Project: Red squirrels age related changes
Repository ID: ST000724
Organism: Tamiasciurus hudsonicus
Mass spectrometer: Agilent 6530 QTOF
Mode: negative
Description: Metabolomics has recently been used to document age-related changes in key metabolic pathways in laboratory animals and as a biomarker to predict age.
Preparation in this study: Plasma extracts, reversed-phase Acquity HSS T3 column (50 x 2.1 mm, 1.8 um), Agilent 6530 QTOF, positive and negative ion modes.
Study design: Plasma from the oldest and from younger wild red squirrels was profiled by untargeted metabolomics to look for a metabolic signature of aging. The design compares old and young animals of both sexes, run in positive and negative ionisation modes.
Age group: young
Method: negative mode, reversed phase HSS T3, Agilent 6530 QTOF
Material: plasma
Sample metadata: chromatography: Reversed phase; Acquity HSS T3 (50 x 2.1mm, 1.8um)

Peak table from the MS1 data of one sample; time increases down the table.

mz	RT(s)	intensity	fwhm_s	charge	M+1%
624.425	1399	8.1e3	3	1	41
438.208	1399	5.4e3	4	-	-
536.373	1399	4.1e3	3	1	34
882.550	1399	3.9e3	7	1	61
496.214	1399	3.3e3	3	1	35
746.517	1399	2.4e3	4	1	63
409.206	1399	2.4e3	3	-	-
439.218	1399	2.2e3	4	1	47
721.497	1399	2.1e3	4	1	42
927.555	1399	1.3e3	8	-	-
359.296	1399	1.3e3	3	-	-
311.294	1399	3.7e3	3	1	24
866.557	1399	2.5e3	15	1	64
459.219	1399	1.8e3	4	-	-
930.567	1400	7.4e3	5	1	53
756.519	1400	4.8e3	4	1	43
920.569	1400	3.2e3	12	1	42
758.530	1400	2.2e3	5	-	-
912.561	1401	2.8e3	5	1	52
833.544	1401	1.5e3	2	-	-
467.331	1401	3.2e3	3	1	26
986.547	1401	1.4e3	3	1	70
650.441	1402	1.9e3	3	1	36
892.569	1402	1.6e3	12	1	55
884.554	1402	8.2e3	10	-	-
996.541	1402	2.7e3	14	1	60
952.537	1402	1.6e3	4	-	-
828.546	1402	1.5e3	15	-	-
900.561	1403	7.1e3	4	1	55
836.563	1403	6.1e3	5	1	51
812.521	1403	2.1e3	9	-	-
839.543	1403	1.6e3	9	-	-
890.571	1403	1.5e3	4	-	-
102.936	1403	1.3e3	6	-	-
904.580	1403	3.4e3	15	1	52
916.557	1403	2.8e3	5	1	60
826.546	1403	1.9e3	12	-	-
449.313	1403	1.5e3	22	1	38
744.534	1404	2.1e3	5	1	53
806.515	1405	5.5e3	8	1	51
776.543	1405	2.4e3	6	1	53
952.526	1405	1.9e3	3	-	-
716.485	1405	1.4e3	5	-	-
832.557	1406	6.1e3	5	1	51
711.505	1406	2.1e3	6	1	59
760.539	1406	2.0e3	6	-	-
691.480	1406	1.7e3	5	-	-
905.583	1406	1.4e3	6	-	-
569.339	1406	1.6e3	6	1	46
297.280	1407	4.9e3	3	1	19
470.232	1407	4.8e3	3	1	39
820.564	1407	3.9e3	7	-	-
770.521	1407	2.2e3	6	-	-
569.346	1407	1.4e3	14	1	50
875.571	1407	1.4e3	9	-	-
944.555	1407	1.3e3	17	1	58
685.482	1407	1.3e3	8	1	47
954.566	1407	2.8e3	4	1	55
911.556	1407	2.1e3	9	-	-
890.582	1407	2.0e3	5	1	50
877.567	1407	2.0e3	6	-	-
873.569	1407	1.8e3	6	-	-
754.505	1407	1.7e3	12	1	63
457.231	1408	2.0e3	12	-	-
207.923	1408	1.5e3	8	-	-
593.406	1408	3.0e3	3	1	42
868.568	1408	2.8e3	11	-	-
583.367	1408	1.9e3	5	-	-
832.537	1409	4.4e3	4	-	-
433.235	1409	2.4e3	32	1	25
740.517	1409	1.5e3	20	-	-
561.377	1409	1.5e3	3	-	-
705.522	1409	1.3e3	5	1	51
910.553	1409	4.8e3	8	-	-
462.370	1409	3.2e3	4	-	-
926.540	1409	3.0e3	4	1	52
487.305	1409	1.3e3	10	-	-
638.440	1410	2.6e3	4	1	36
978.533	1410	1.5e3	10	1	67
796.532	1410	1.4e3	5	-	-
716.491	1410	4.0e3	5	1	48
218.954	1410	3.4e3	38	-	-
830.557	1410	3.1e3	7	1	56
171.946	1411	1.6e3	16	-	-
814.544	1411	1.4e3	4	-	-
920.543	1412	4.0e3	6	-	-
988.528	1412	1.5e3	7	1	64
948.529	1412	1.9e3	6	1	75
637.431	1413	1.8e3	4	-	-
188.950	1413	1.4e3	4	-	-
796.519	1413	1.3e3	3	1	54
998.557	1413	4.4e3	7	-	-
921.548	1413	1.9e3	8	1	89
188.947	1413	1.3e3	10	-	-
607.390	1414	6.3e3	3	1	39
760.547	1414	4.8e3	5	1	44
992.539	1414	1.7e3	7	1	63
683.459	1414	1.5e3	7	-	-
693.495	1414	4.9e3	5	1	46
159.947	1414	2.0e3	23	-	-
